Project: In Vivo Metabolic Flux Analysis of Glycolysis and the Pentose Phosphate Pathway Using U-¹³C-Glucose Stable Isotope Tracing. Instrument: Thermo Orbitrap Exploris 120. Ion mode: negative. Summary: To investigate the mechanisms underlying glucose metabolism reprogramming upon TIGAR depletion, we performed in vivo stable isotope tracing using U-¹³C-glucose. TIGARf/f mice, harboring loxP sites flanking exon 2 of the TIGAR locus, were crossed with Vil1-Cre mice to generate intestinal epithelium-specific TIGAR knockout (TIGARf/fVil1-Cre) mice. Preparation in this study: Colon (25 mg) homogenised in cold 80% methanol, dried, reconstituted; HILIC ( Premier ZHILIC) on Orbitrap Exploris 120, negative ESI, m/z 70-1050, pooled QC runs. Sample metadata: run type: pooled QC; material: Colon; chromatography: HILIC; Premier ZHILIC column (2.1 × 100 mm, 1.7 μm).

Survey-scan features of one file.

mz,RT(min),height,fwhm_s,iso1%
85.004,2.42,5.6e5,4,-
296.074,2.42,2.1e5,2,10
233.078,2.43,2.6e5,3,11
273.942,2.44,3.2e5,5,7
85.029,2.44,1.3e6,2,5
337.040,2.45,2.3e5,6,11
101.024,2.45,2.3e5,4,-
363.093,2.45,2.1e5,2,12
130.087,2.45,7.8e5,1,-
367.062,2.45,2.6e5,3,12
235.974,2.46,6.8e5,91,-
364.087,2.46,5.2e5,3,15
340.043,2.46,2.3e5,3,11
222.098,2.46,1.5e6,3,11
258.075,2.46,9.9e5,2,10
153.006,2.46,8.9e5,1,-
285.094,2.46,2.4e5,5,-
380.061,2.46,2.4e5,3,14
85.004,2.47,5.2e5,3,-
130.087,2.48,7.6e5,3,-
141.017,2.48,6.1e5,1,9
294.993,2.48,4.8e5,5,6
152.999,2.48,2.3e5,3,-
457.076,2.48,2.0e5,2,21
79.957,2.48,9.3e5,3,-
326.994,2.48,7.9e5,2,7
153.002,2.48,4.8e5,3,-
80.965,2.48,4.2e5,3,-
342.968,2.48,4.1e5,2,-
106.981,2.49,1.9e6,2,2
134.895,2.49,1.5e6,2,-
202.079,2.49,4.7e5,5,-
272.125,2.49,3.5e5,2,-
203.087,2.49,2.8e5,5,-
236.980,2.50,9.9e5,3,5
116.929,2.50,5.7e5,1,-
136.892,2.50,4.9e5,2,-
160.062,2.50,2.6e5,4,-
242.065,2.50,2.0e5,4,17
134.895,2.50,1.3e6,2,-
99.009,2.51,4.5e5,13,-
146.966,2.51,4.4e5,2,-
158.939,2.51,2.9e5,5,-
306.033,2.51,3.0e5,4,11
148.044,2.52,1.7e6,3,-
230.047,2.52,3.3e5,5,-
170.833,2.52,2.2e5,3,-
173.009,2.52,3.6e5,2,-
233.021,2.52,2.5e5,4,-
170.833,2.55,2.6e5,4,-
158.939,2.56,2.7e5,2,-
217.003,2.56,1.7e6,5,-
85.004,2.57,6.2e5,6,-
194.906,2.57,2.7e5,7,-
119.947,2.57,2.0e5,7,-
151.061,2.57,5.7e5,3,6
116.929,2.58,8.1e5,8,-
146.966,2.59,8.1e5,5,-
318.029,2.59,7.2e5,2,10
146.082,2.59,3.4e5,3,-
276.062,2.60,2.0e5,2,-
303.081,2.60,6.6e5,3,10
249.079,2.60,4.0e5,2,-
330.117,2.60,2.8e5,2,14
201.058,2.61,1.8e6,3,9
243.968,2.61,7.1e5,5,-
200.061,2.61,4.0e5,3,-
173.963,2.61,3.8e5,5,-
99.926,2.61,2.2e5,5,-
130.051,2.61,2.2e5,3,-
316.121,2.61,2.0e5,2,-
87.009,2.61,1.3e6,4,-
307.035,2.61,6.7e5,3,-
129.019,2.62,1.5e6,3,-
71.014,2.62,1.3e6,2,5
115.021,2.62,1.1e6,4,-
222.012,2.62,3.3e5,3,-
174.002,2.62,3.2e5,6,-
104.043,2.62,2.2e5,2,-
293.033,2.62,6.3e5,2,-
269.979,2.62,2.0e5,2,-
203.087,2.62,1.1e6,3,-
277.024,2.62,7.3e5,5,11
201.071,2.62,4.9e5,3,21
114.024,2.62,2.6e5,3,-
235.045,2.62,2.3e5,4,-
202.041,2.62,2.3e5,4,-
202.079,2.63,1.6e6,3,18
270.975,2.63,3.3e5,4,-
146.983,2.63,2.0e5,2,-
293.176,2.63,2.3e5,5,-
217.012,2.64,6.5e5,4,-
698.372,2.64,2.1e5,3,-
217.035,2.64,2.2e5,2,-
129.019,2.65,1.9e6,2,5
187.046,2.65,3.9e5,4,-
115.004,2.65,2.6e5,4,-
175.025,2.65,1.2e6,2,-
173.009,2.65,7.1e5,4,8
191.020,2.65,6.1e5,6,-
128.035,2.65,2.8e5,10,-
221.012,2.66,1.4e6,2,-
142.999,2.66,8.9e5,3,7
80.917,2.66,5.5e5,2,-
78.919,2.66,5.4e5,2,-
171.027,2.66,3.4e5,6,-
208.986,2.66,2.1e5,4,-
247.046,2.67,3.1e5,2,-
112.052,2.67,2.0e5,11,-
171.947,2.68,7.1e5,8,-
223.040,2.68,4.1e5,2,-
345.096,2.68,3.9e5,2,15
222.098,2.69,9.5e5,3,10
258.075,2.69,6.9e5,2,9
124.991,2.69,4.0e5,1,-
247.014,2.69,5.2e5,11,-
90.028,2.70,8.8e5,1,3
157.062,2.70,2.6e5,3,-
184.073,2.70,2.3e5,2,-
171.028,2.71,2.1e5,3,-
85.004,2.71,5.2e5,2,-
99.009,2.72,2.8e5,4,-
241.047,2.72,2.4e5,3,-
209.969,2.72,2.1e5,2,-
170.833,2.73,2.7e5,1,-
119.947,2.73,2.4e5,2,-
154.947,2.73,2.3e5,5,-
429.136,2.74,1.4e6,3,15
402.117,2.74,6.8e5,3,18
158.939,2.74,2.8e5,6,-
103.040,2.74,1.6e6,2,5
73.030,2.74,1.2e6,2,3
146.966,2.74,9.1e5,3,-
309.113,2.74,3.6e5,3,14
85.004,2.75,4.5e5,2,-
158.939,2.77,3.0e5,2,-
119.947,2.77,2.6e5,2,-
146.966,2.79,1.0e6,4,-
141.017,2.79,8.2e5,4,-
160.062,2.80,3.2e5,2,6
119.947,2.80,2.3e5,1,-
85.004,2.81,5.3e5,3,-
198.075,2.81,2.3e5,1,-
129.019,2.82,5.0e5,3,-
158.939,2.82,3.0e5,2,-
154.947,2.82,2.8e5,5,-
99.009,2.83,2.7e5,6,-
199.038,2.83,2.4e5,2,-
243.018,2.84,6.8e5,4,7
129.019,2.84,5.5e5,1,-
274.061,2.84,4.5e5,4,9
224.962,2.84,3.5e5,2,-
198.075,2.85,4.3e5,3,9
253.060,2.85,3.0e5,2,11
226.049,2.85,2.3e5,2,-
300.040,2.85,7.8e5,4,9
158.939,2.85,3.7e5,6,-
85.004,2.87,5.2e5,6,-
347.026,2.88,2.3e5,3,15
119.947,2.89,2.6e5,3,-
103.040,2.90,3.9e5,3,-
256.059,2.90,5.9e5,2,9
283.078,2.90,2.2e5,3,9
136.892,2.91,2.5e5,4,-
134.895,2.91,7.4e5,3,-
119.035,2.91,3.7e5,2,-
160.040,2.92,2.0e5,2,-
328.045,2.93,1.0e6,3,11
162.056,2.93,8.8e5,2,11
116.929,2.93,1.3e6,31,-
154.947,2.93,7.0e5,2,-
184.032,2.93,4.7e5,1,-
172.958,2.93,4.3e5,7,-
124.984,2.93,3.8e5,1,-
157.013,2.93,3.8e5,1,-
191.020,2.93,3.7e5,2,8
232.925,2.93,3.3e5,1,-
146.966,2.94,1.1e6,2,-
119.947,2.94,3.4e5,4,-
296.008,2.94,7.8e5,3,8
190.044,2.94,5.4e5,2,4
87.009,2.94,2.2e5,12,-
99.009,2.95,3.8e5,4,6
217.003,2.95,1.7e6,16,7
234.976,2.95,9.1e5,37,-
134.895,2.96,6.0e5,2,-
174.017,2.96,5.6e5,3,7
288.966,2.96,3.2e5,2,9
99.009,2.96,3.9e5,1,6
350.109,2.97,9.4e5,5,14
85.004,2.97,6.8e5,18,-
87.009,2.97,3.0e5,4,6
114.056,2.98,1.5e6,1,-
173.009,2.99,4.4e5,14,-
99.009,3.00,3.4e5,2,-
322.014,3.01,2.0e5,3,-
134.895,3.01,7.7e5,4,-
272.045,3.01,3.9e5,4,10
99.009,3.01,3.8e5,1,-
346.058,3.01,2.4e5,3,15
